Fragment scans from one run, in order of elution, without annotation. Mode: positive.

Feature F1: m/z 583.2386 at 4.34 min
[95.0500, 6],
[143.0880, 9],
[165.0953, 6],
[201.1293, 23],
[267.0920, 7],
[267.1617, 5],
[345.1637, 5],
[401.6544, 5],
[403.1792, 11],
[463.1952, 16],
[489.1862, 6],
[523.2159, 30],
[524.2172, 7],
[580.2749, 7],
[580.3367, 7],
[581.2829, 6],
[581.3859, 14],
[583.2314, 100]

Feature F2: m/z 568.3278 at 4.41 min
[192.0649, 1],
[205.0733, 1],
[218.0794, 1],
[219.0879, 1],
[220.0957, 2],
[232.0984, 1],
[236.0997, 1],
[250.1077, 1],
[298.1417, 1],
[337.1057, 1],
[518.2867, 1],
[522.2911, 1],
[525.3046, 1],
[550.3203, 2],
[551.3285, 1],
[565.3699, 2],
[566.3801, 1],
[568.3277, 100]

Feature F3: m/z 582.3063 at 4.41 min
[159.1151, 4],
[204.0729, 3],
[250.0710, 8],
[264.0840, 5],
[265.1364, 4],
[267.1547, 7],
[290.1030, 4],
[310.1176, 3],
[337.1036, 3],
[339.1137, 3],
[463.1902, 5],
[523.2134, 11],
[525.2004, 3],
[564.3060, 4],
[579.3492, 9],
[580.3462, 6],
[580.4131, 3],
[582.3073, 100]

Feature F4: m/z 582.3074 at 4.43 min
[119.0832, 8],
[157.1015, 7],
[212.1660, 5],
[219.1358, 6],
[265.1403, 6],
[267.1565, 10],
[337.1081, 7],
[343.1543, 8],
[365.1345, 6],
[369.1982, 6],
[403.1695, 13],
[405.1736, 6],
[463.2054, 6],
[508.3011, 8],
[523.2051, 12],
[579.3511, 12],
[580.3519, 7],
[582.3044, 100]

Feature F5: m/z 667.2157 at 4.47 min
[337.0574, 4],
[337.1053, 44],
[338.1092, 17],
[353.0987, 100],
[354.1044, 32]

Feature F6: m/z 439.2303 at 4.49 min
[119.0841, 9],
[145.1041, 6],
[187.1427, 8],
[190.9607, 6],
[204.1730, 17],
[251.1119, 7],
[262.1806, 6],
[267.2039, 19],
[271.1705, 7],
[285.2407, 6],
[291.1263, 6],
[339.2299, 6],
[383.2796, 6],
[429.7172, 6],
[437.2017, 9],
[437.2408, 23],
[437.2961, 27],
[439.2272, 100]

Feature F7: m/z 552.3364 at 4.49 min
[189.1615, 12],
[236.1378, 12],
[263.1732, 12],
[276.2200, 13],
[302.2213, 13],
[337.1010, 24],
[377.2727, 12],
[435.3321, 11],
[516.3272, 12],
[534.3282, 23],
[535.3212, 21],
[544.7847, 12],
[549.2647, 12],
[549.3080, 28],
[549.3723, 38],
[550.3171, 15],
[550.3811, 37],
[552.3322, 100]

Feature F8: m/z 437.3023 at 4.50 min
[101.0611, 20],
[125.0982, 15],
[189.1060, 33],
[204.1773, 28],
[215.1774, 22],
[219.1195, 19],
[246.1456, 17],
[267.2050, 17],
[268.2104, 25],
[353.2867, 23],
[381.2746, 22],
[417.3008, 50],
[419.2929, 21],
[435.0547, 15],
[435.2003, 18],
[435.2707, 54],
[435.3172, 37],
[437.3002, 100]

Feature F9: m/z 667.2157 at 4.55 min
[335.1844, 8],
[335.2176, 12],
[336.2230, 6],
[337.1035, 95],
[338.1092, 20],
[353.0990, 100],
[354.1020, 26],
[609.2532, 9]

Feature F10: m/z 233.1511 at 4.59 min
[105.0322, 15],
[106.0363, 4],
[109.0310, 5],
[121.0319, 4],
[137.0248, 5],
[142.0760, 5],
[178.9989, 4],
[181.0374, 4],
[183.0298, 4],
[185.1397, 3],
[186.9866, 5],
[194.1077, 6],
[197.0059, 6],
[209.1317, 6],
[227.0267, 4],
[233.1499, 100]

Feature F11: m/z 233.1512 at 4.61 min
[122.1044, 17],
[142.0484, 21],
[149.0643, 18],
[153.0599, 16],
[179.0194, 18],
[189.0694, 15],
[199.1369, 14],
[201.0063, 15],
[201.9276, 24],
[209.0643, 14],
[211.0453, 19],
[214.1098, 14],
[215.0173, 25],
[216.0325, 14],
[222.0626, 18],
[222.1076, 33],
[231.1250, 23],
[233.1524, 100]

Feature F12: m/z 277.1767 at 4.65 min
[81.0724, 4],
[83.0863, 5],
[85.0655, 3],
[86.0982, 3],
[151.1120, 4],
[164.0823, 4],
[175.0356, 3],
[197.0920, 4],
[224.1171, 4],
[228.1786, 3],
[244.1057, 3],
[244.1507, 4],
[249.0007, 3],
[251.1346, 5],
[254.1382, 5],
[255.1424, 6],
[275.1998, 5],
[277.1779, 100]

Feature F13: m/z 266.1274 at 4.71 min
[89.0219, 23],
[100.0638, 26],
[139.9909, 25],
[146.9969, 66],
[153.9998, 45],
[163.0085, 52],
[165.0424, 23],
[167.0409, 39],
[175.1008, 24],
[182.0333, 100],
[183.0074, 21],
[189.0408, 22],
[191.0387, 61],
[210.0631, 82],
[214.1018, 21],
[219.0527, 53],
[238.0953, 68],
[247.7579, 20]

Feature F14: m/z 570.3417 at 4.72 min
[95.0860, 3],
[220.0929, 3],
[227.1268, 3],
[261.1049, 3],
[302.1147, 2],
[321.1293, 4],
[321.2013, 7],
[333.2066, 3],
[337.1051, 5],
[365.1358, 3],
[531.2416, 3],
[549.3428, 3],
[552.3335, 15],
[553.3342, 4],
[567.3156, 3],
[567.3452, 2],
[568.3199, 3],
[570.3422, 100]

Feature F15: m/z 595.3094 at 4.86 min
[125.0965, 13],
[165.0868, 15],
[209.0903, 13],
[215.0183, 12],
[251.1242, 13],
[279.1605, 23],
[283.1580, 18],
[289.1389, 12],
[307.0930, 17],
[308.0976, 15],
[351.2180, 12],
[359.1440, 13],
[439.3098, 16],
[592.3648, 17],
[592.4066, 14],
[593.3268, 36],
[593.3828, 25],
[595.3068, 100]

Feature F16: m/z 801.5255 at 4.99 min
[411.2506, 100],
[412.2543, 27],
[413.2643, 19],
[414.2688, 5],
[799.5129, 5]

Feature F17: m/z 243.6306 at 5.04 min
[142.0809, 5],
[143.0867, 8],
[159.0546, 6],
[167.0932, 11],
[181.1049, 7],
[183.0000, 6],
[213.0597, 6],
[219.0483, 6],
[222.0794, 7],
[223.1157, 33],
[224.1187, 6],
[229.1935, 6],
[231.1044, 9],
[232.1228, 100],
[232.2825, 6],
[240.1040, 12],
[241.0164, 6],
[241.1263, 12]

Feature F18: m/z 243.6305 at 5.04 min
[113.9622, 6],
[131.9753, 8],
[147.1231, 7],
[163.0862, 5],
[174.0913, 5],
[183.0715, 7],
[192.1237, 6],
[201.1240, 6],
[213.0924, 7],
[215.0533, 6],
[219.1760, 6],
[222.0966, 7],
[223.1140, 8],
[224.1183, 8],
[225.1782, 8],
[228.1423, 6],
[232.1226, 100],
[241.1307, 30]

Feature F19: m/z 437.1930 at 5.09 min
[123.1162, 8],
[133.0826, 9],
[133.1076, 6],
[135.1174, 7],
[147.1174, 10],
[165.0869, 7],
[184.1240, 7],
[215.1117, 8],
[235.0428, 9],
[269.2289, 7],
[381.3157, 9],
[398.3111, 8],
[418.2608, 6],
[419.3203, 6],
[421.3114, 7],
[426.2502, 7],
[435.2705, 17],
[437.1970, 100]

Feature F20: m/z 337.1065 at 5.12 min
[335.2203, 17],
[337.1045, 100]

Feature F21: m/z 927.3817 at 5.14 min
[131.0846, 4],
[305.1945, 6],
[365.2135, 5],
[425.2284, 5],
[426.2379, 3],
[507.2373, 5],
[567.2614, 4],
[568.2650, 3],
[627.2758, 4],
[628.2774, 3],
[687.3000, 6],
[807.3395, 11],
[867.3660, 20],
[868.3666, 6],
[869.3682, 3],
[923.0132, 9],
[924.0095, 6],
[927.3861, 100]

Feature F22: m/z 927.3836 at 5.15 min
[129.0720, 5],
[169.1015, 4],
[181.1038, 3],
[207.1152, 3],
[225.1306, 4],
[305.1897, 4],
[365.2085, 4],
[567.2590, 5],
[627.2802, 5],
[687.2994, 4],
[747.3123, 7],
[790.9884, 5],
[807.3367, 10],
[867.3575, 13],
[868.3657, 6],
[923.0145, 14],
[924.0194, 4],
[927.3836, 100]

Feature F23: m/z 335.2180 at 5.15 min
[84.0812, 3],
[85.1043, 3],
[93.0723, 5],
[97.0985, 3],
[106.0385, 5],
[113.0592, 3],
[125.1333, 3],
[149.0581, 17],
[150.0639, 13],
[151.0701, 6],
[160.9882, 3],
[213.0541, 3],
[327.1494, 3],
[333.1667, 6],
[333.2073, 8],
[333.2355, 6],
[333.6685, 3],
[335.2186, 100]

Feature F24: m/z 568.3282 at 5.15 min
[123.0815, 7],
[142.0269, 15],
[226.0799, 6],
[234.1166, 7],
[337.1112, 6],
[347.2343, 6],
[356.1548, 7],
[372.2206, 10],
[381.1239, 6],
[424.1019, 7],
[446.1932, 7],
[455.2365, 8],
[536.0895, 6],
[551.4096, 6],
[565.3324, 14],
[565.3735, 12],
[566.3730, 15],
[568.3261, 100]

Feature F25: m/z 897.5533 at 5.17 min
[81.0331, 6],
[95.0503, 7],
[123.0815, 8],
[239.1352, 7],
[295.1752, 7],
[348.1953, 6],
[374.3066, 7],
[398.1057, 6],
[405.2339, 6],
[439.1731, 6],
[527.5094, 7],
[643.8518, 6],
[720.9312, 6],
[803.8487, 7],
[843.4911, 6],
[893.6121, 18],
[894.6110, 7],
[897.5553, 100]

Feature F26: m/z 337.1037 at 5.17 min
[335.2190, 16],
[337.1044, 100]

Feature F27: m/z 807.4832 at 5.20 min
[95.0515, 4],
[97.0666, 2],
[121.0706, 2],
[191.1068, 2],
[413.2611, 3],
[415.2838, 5],
[416.2887, 2],
[419.1898, 3],
[419.2292, 4],
[423.1580, 2],
[459.3196, 2],
[687.2888, 3],
[747.3112, 3],
[803.5449, 4],
[804.5513, 4],
[805.4348, 3],
[805.4858, 3],
[807.4875, 100]

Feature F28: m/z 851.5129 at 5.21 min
[126.0570, 2],
[149.0595, 2],
[168.1028, 2],
[248.1613, 2],
[325.2553, 2],
[397.3142, 2],
[415.2903, 3],
[416.2845, 5],
[417.2957, 2],
[464.2587, 2],
[489.1894, 2],
[517.2855, 3],
[583.3188, 2],
[703.3943, 2],
[808.0064, 4],
[847.5679, 6],
[848.5546, 4],
[851.5109, 100]

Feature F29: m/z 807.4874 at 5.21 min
[209.1218, 4],
[219.0788, 4],
[247.0664, 4],
[247.1750, 3],
[355.6590, 4],
[381.1340, 4],
[416.2635, 4],
[439.1828, 4],
[451.2944, 4],
[599.2659, 4],
[747.3228, 6],
[786.5234, 4],
[803.5225, 4],
[804.4526, 4],
[804.5398, 12],
[805.4592, 4],
[805.5539, 4],
[807.4849, 100]

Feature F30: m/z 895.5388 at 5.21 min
[123.0806, 2],
[195.1164, 2],
[285.1869, 2],
[311.2367, 2],
[325.2580, 3],
[337.0950, 2],
[351.1687, 2],
[381.1546, 3],
[416.2870, 3],
[417.2880, 2],
[507.2879, 4],
[589.2936, 2],
[600.6205, 2],
[633.9019, 3],
[891.5945, 5],
[892.5175, 2],
[892.6016, 3],
[895.5396, 100]

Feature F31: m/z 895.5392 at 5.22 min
[97.0655, 3],
[183.1244, 2],
[311.1239, 4],
[325.2510, 3],
[389.1352, 3],
[415.2864, 3],
[416.2944, 4],
[448.2724, 2],
[535.3464, 3],
[553.8544, 2],
[578.2945, 2],
[607.3076, 3],
[779.2718, 2],
[891.4990, 2],
[891.6082, 7],
[892.5931, 5],
[893.4549, 2],
[895.5442, 100]

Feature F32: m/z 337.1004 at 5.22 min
[83.0495, 1],
[307.1575, 1],
[313.0692, 1],
[335.2191, 15],
[337.1053, 100]

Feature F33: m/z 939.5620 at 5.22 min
[143.0818, 5],
[193.1054, 4],
[311.1207, 4],
[311.1672, 4],
[411.2702, 4],
[415.2899, 5],
[416.2865, 5],
[503.3326, 4],
[554.3487, 4],
[601.3209, 4],
[610.7968, 5],
[623.3621, 4],
[706.0065, 5],
[935.5805, 6],
[936.6159, 5],
[937.4261, 5],
[937.6165, 4],
[939.5676, 100]

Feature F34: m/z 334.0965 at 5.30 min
[105.0334, 11],
[149.0597, 100],
[150.0628, 13],
[334.0968, 20]

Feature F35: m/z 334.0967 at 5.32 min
[105.0334, 8],
[149.0598, 100],
[150.0629, 13],
[334.0973, 27]

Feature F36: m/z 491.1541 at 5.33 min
[105.0335, 8],
[149.0596, 17],
[197.0119, 4],
[215.0226, 5],
[334.0970, 100],
[335.0992, 10],
[475.1080, 8]

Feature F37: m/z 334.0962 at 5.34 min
[105.0337, 8],
[149.0595, 100],
[150.0629, 13],
[334.0967, 30]

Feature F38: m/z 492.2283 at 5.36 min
[105.0336, 11],
[149.0592, 17],
[179.0016, 5],
[197.0123, 8],
[215.0217, 6],
[334.0971, 100],
[335.0992, 12],
[371.0783, 4],
[475.1058, 11]

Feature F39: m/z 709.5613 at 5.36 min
[149.0595, 100],
[150.0630, 12],
[299.2577, 8],
[315.1244, 12]

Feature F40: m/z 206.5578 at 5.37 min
[105.0339, 100],
[106.0338, 12],
[155.0064, 4],
[160.9909, 9],
[165.1121, 19],
[179.0030, 13],
[195.0244, 6],
[195.0512, 26],
[197.0119, 21],
[197.0516, 4],
[204.0566, 14]

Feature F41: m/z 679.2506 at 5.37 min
[334.0964, 5],
[337.1054, 55],
[338.1099, 15],
[363.1174, 5],
[365.1362, 100],
[366.1374, 20],
[677.4440, 7]

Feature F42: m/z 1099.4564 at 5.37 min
[171.1167, 4],
[181.0968, 4],
[239.1337, 3],
[245.1327, 5],
[299.1805, 4],
[357.2132, 4],
[435.2433, 4],
[679.3094, 4],
[685.6738, 3],
[739.3528, 4],
[799.3624, 7],
[800.3619, 3],
[919.3783, 7],
[979.4133, 8],
[980.4247, 5],
[1039.4254, 12],
[1040.4414, 11],
[1099.4565, 100]

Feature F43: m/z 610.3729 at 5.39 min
[149.0585, 8],
[163.0745, 7],
[265.2544, 4],
[282.2764, 8],
[297.1234, 5],
[334.0919, 7],
[337.1038, 73],
[338.1113, 15],
[339.1100, 4],
[427.3573, 5],
[451.0465, 5],
[451.7724, 5],
[511.3311, 6],
[519.2687, 4],
[607.3213, 5],
[607.3942, 9],
[608.3825, 4],
[610.3741, 100]

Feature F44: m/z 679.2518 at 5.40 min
[337.1046, 56],
[338.1084, 11],
[363.1219, 6],
[365.1351, 100],
[366.1393, 25],
[677.4489, 8]

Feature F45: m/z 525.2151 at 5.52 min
[99.0819, 19],
[129.0723, 17],
[149.0631, 42],
[157.0841, 20],
[163.1137, 24],
[171.1139, 19],
[177.1249, 18],
[184.0473, 18],
[199.0741, 19],
[261.1100, 42],
[305.0959, 100],
[306.1043, 44],
[401.2694, 18],
[403.1768, 40],
[405.2798, 20],
[409.1310, 33],
[439.3648, 19],
[504.3458, 20]

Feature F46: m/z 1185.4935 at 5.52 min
[181.0994, 4],
[263.1385, 2],
[765.3494, 4],
[766.3561, 3],
[825.3553, 3],
[826.3673, 2],
[945.4054, 4],
[946.3892, 3],
[1005.4339, 8],
[1006.4312, 5],
[1065.3317, 3],
[1065.4459, 10],
[1067.4647, 3],
[1125.4661, 10],
[1126.4700, 6],
[1127.4901, 3],
[1183.5021, 2],
[1185.4938, 100]

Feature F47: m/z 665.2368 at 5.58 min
[337.1033, 45],
[338.1089, 12],
[351.1205, 100],
[352.1228, 27],
[353.1245, 5]

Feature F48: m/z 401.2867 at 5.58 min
[107.0834, 2],
[109.1004, 2],
[119.0500, 2],
[135.1146, 1],
[149.0570, 3],
[175.1401, 1],
[183.1348, 1],
[189.2106, 1],
[199.1529, 2],
[209.9866, 2],
[243.0958, 2],
[345.1424, 3],
[365.1999, 1],
[381.3189, 2],
[382.2854, 2],
[399.2502, 1],
[399.3123, 2],
[401.2892, 100]

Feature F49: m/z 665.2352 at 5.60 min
[337.1044, 79],
[338.1082, 13],
[351.1194, 100],
[352.1237, 18]

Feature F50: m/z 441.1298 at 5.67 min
[87.0493, 6],
[133.0878, 10],
[163.0730, 11],
[165.0904, 10],
[167.0779, 7],
[197.0147, 6],
[217.1650, 6],
[228.9812, 9],
[233.0719, 7],
[237.1894, 6],
[277.1144, 6],
[278.0779, 8],
[279.0862, 6],
[286.0641, 6],
[343.1657, 6],
[423.3278, 12],
[439.2773, 6],
[441.1308, 100]

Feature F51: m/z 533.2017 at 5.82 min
[105.0338, 17],
[163.0756, 15],
[215.0242, 4],
[362.1287, 100],
[363.1289, 11],
[503.1390, 23],
[504.1421, 7]

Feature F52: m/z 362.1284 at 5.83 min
[105.0331, 21],
[163.0754, 100],
[164.0784, 15],
[362.1282, 14]

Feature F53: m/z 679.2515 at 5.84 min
[337.1047, 100],
[338.1072, 21],
[365.1361, 57],
[366.1400, 13]

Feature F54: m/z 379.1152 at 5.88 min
[105.0335, 27],
[139.0480, 4],
[163.0759, 100],
[164.0783, 7],
[377.2763, 7],
[379.1169, 94]

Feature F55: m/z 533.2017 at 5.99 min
[105.0333, 10],
[163.0753, 22],
[362.1276, 100],
[363.1305, 12],
[399.1119, 7],
[503.1376, 12]

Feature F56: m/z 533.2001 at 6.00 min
[105.0336, 12],
[163.0752, 22],
[197.0122, 4],
[215.0220, 5],
[301.1081, 4],
[362.1279, 100],
[363.1318, 11],
[399.1119, 9],
[503.1382, 18],
[504.1413, 7]

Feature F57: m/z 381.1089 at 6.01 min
[105.0354, 19],
[139.0762, 9],
[160.9908, 7],
[161.8298, 7],
[163.0714, 13],
[165.1237, 9],
[199.1457, 7],
[215.0230, 12],
[229.9856, 10],
[257.1257, 9],
[266.2785, 9],
[269.0253, 9],
[279.2936, 8],
[316.0000, 8],
[345.1714, 9],
[361.2719, 10],
[379.2006, 15],
[381.1047, 100]

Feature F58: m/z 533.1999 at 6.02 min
[105.0331, 10],
[163.0748, 16],
[215.0224, 4],
[301.1086, 6],
[362.1277, 100],
[363.1309, 11],
[399.1115, 9],
[503.1374, 15],
[504.1420, 5],
[521.1489, 6]

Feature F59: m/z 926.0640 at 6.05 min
[89.0599, 7],
[133.0888, 6],
[247.2081, 8],
[677.9694, 6],
[789.9850, 10],
[922.0106, 100],
[922.5573, 5],
[923.0190, 26],
[923.5798, 21],
[924.0131, 9],
[924.0729, 20],
[926.0563, 98]

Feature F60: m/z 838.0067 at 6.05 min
[87.0451, 5],
[89.0603, 13],
[133.0875, 7],
[144.0776, 5],
[177.1113, 9],
[221.1387, 5],
[247.2057, 6],
[265.1628, 4],
[291.2304, 6],
[335.2596, 3],
[365.1326, 5],
[493.2733, 4],
[826.5248, 3],
[834.5017, 5],
[835.0202, 29],
[835.5236, 31],
[836.0328, 16],
[838.0051, 100]

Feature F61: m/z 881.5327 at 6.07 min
[89.0603, 7],
[133.0841, 9],
[144.0775, 3],
[177.1122, 4],
[221.1396, 3],
[247.1990, 3],
[287.1516, 2],
[291.2318, 4],
[309.1884, 3],
[363.1761, 3],
[451.2324, 3],
[834.4880, 2],
[838.5089, 2],
[877.5910, 3],
[878.5177, 4],
[879.0517, 34],
[879.5463, 32],
[881.5297, 100]

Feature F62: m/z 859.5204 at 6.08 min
[89.0588, 8],
[133.0863, 8],
[144.0757, 4],
[177.1128, 6],
[188.1035, 2],
[221.1382, 2],
[247.2060, 5],
[248.2084, 2],
[291.2341, 3],
[309.1908, 2],
[335.2577, 3],
[451.2316, 4],
[816.4630, 4],
[855.5638, 3],
[856.5024, 3],
[857.0374, 37],
[857.5410, 44],
[859.5165, 100]

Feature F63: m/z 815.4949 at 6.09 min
[87.0437, 2],
[89.0594, 7],
[133.0853, 11],
[175.0934, 2],
[177.1122, 6],
[221.1399, 4],
[247.2077, 3],
[291.2345, 4],
[365.1382, 2],
[804.4938, 3],
[811.5377, 5],
[812.0380, 2],
[812.4902, 3],
[813.0124, 53],
[813.5131, 51],
[815.4888, 100]

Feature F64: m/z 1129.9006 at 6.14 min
[195.1380, 5],
[249.1854, 4],
[323.2734, 6],
[341.2837, 12],
[359.2944, 100],
[360.2976, 26],
[735.5936, 6],
[753.6036, 27],
[754.6063, 15],
[755.6091, 4]

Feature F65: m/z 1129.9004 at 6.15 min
[195.1376, 5],
[249.1855, 4],
[323.2734, 5],
[341.2844, 11],
[359.2942, 100],
[360.2982, 23],
[735.5920, 7],
[753.6025, 31],
[754.6063, 16]

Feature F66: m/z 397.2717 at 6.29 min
[161.1028, 4],
[169.1567, 4],
[175.0770, 3],
[175.1381, 3],
[183.1432, 6],
[193.0852, 3],
[215.9447, 4],
[253.1196, 3],
[263.1992, 3],
[271.1531, 6],
[279.2374, 5],
[343.2327, 4],
[350.3437, 13],
[351.3515, 3],
[355.2072, 4],
[376.2994, 4],
[381.3196, 4],
[397.2746, 100]

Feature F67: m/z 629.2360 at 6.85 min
[89.0582, 6],
[133.0843, 3],
[147.1140, 2],
[164.0824, 2],
[177.1091, 3],
[261.1086, 10],
[262.1132, 2],
[325.1965, 7],
[337.1053, 3],
[338.1082, 5],
[409.1266, 13],
[410.1294, 6],
[428.3450, 3],
[507.1972, 4],
[508.2025, 3],
[611.4716, 5],
[627.4173, 2],
[629.2368, 100]

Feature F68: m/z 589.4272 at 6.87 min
[97.0806, 2],
[121.0988, 2],
[253.1428, 2],
[277.1449, 2],
[330.3050, 2],
[410.3578, 2],
[436.4692, 2],
[488.2754, 2],
[560.5579, 2],
[578.9133, 2],
[586.3674, 3],
[586.4271, 2],
[586.4759, 2],
[587.3026, 4],
[587.3986, 4],
[587.4279, 5],
[587.4808, 2],
[589.4283, 100]

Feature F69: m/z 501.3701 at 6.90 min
[498.2736, 8],
[499.2838, 4],
[499.3750, 73],
[501.3759, 100]

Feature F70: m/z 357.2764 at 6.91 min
[355.2812, 100],
[357.2785, 28]

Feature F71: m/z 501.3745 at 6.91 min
[117.0894, 2],
[177.1090, 2],
[281.1767, 2],
[498.2700, 2],
[498.3599, 2],
[499.0704, 2],
[499.3341, 6],
[499.3727, 37],
[501.3757, 100]

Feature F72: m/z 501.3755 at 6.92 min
[99.0440, 1],
[123.1190, 2],
[144.0789, 1],
[149.0571, 2],
[163.1097, 1],
[165.0419, 1],
[173.0966, 1],
[177.0509, 1],
[177.1045, 1],
[232.1265, 1],
[261.1097, 1],
[425.2169, 1],
[485.3079, 1],
[493.3388, 1],
[498.3161, 2],
[499.2887, 2],
[499.3708, 19],
[501.3768, 100]

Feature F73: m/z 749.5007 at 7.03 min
[142.9472, 4],
[207.1438, 3],
[269.2531, 5],
[270.2449, 5],
[275.2023, 3],
[293.2096, 3],
[322.1440, 4],
[337.1106, 4],
[445.2314, 4],
[590.3695, 3],
[602.3096, 3],
[613.9058, 3],
[746.4512, 8],
[746.5602, 6],
[747.4888, 16],
[747.5959, 5],
[747.9355, 3],
[749.5051, 100]

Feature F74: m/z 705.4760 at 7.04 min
[89.0571, 2],
[189.0964, 2],
[269.2484, 3],
[270.2481, 3],
[277.2260, 2],
[291.2094, 4],
[337.1090, 3],
[365.0912, 3],
[365.1332, 31],
[481.3602, 2],
[631.5495, 2],
[671.5277, 2],
[689.3667, 2],
[702.3804, 4],
[702.4280, 5],
[703.4305, 14],
[703.4827, 7],
[705.4815, 100]

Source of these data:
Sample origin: Homo sapiens
Acquired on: maXis
Material: feces
Title: Danone fermentation study
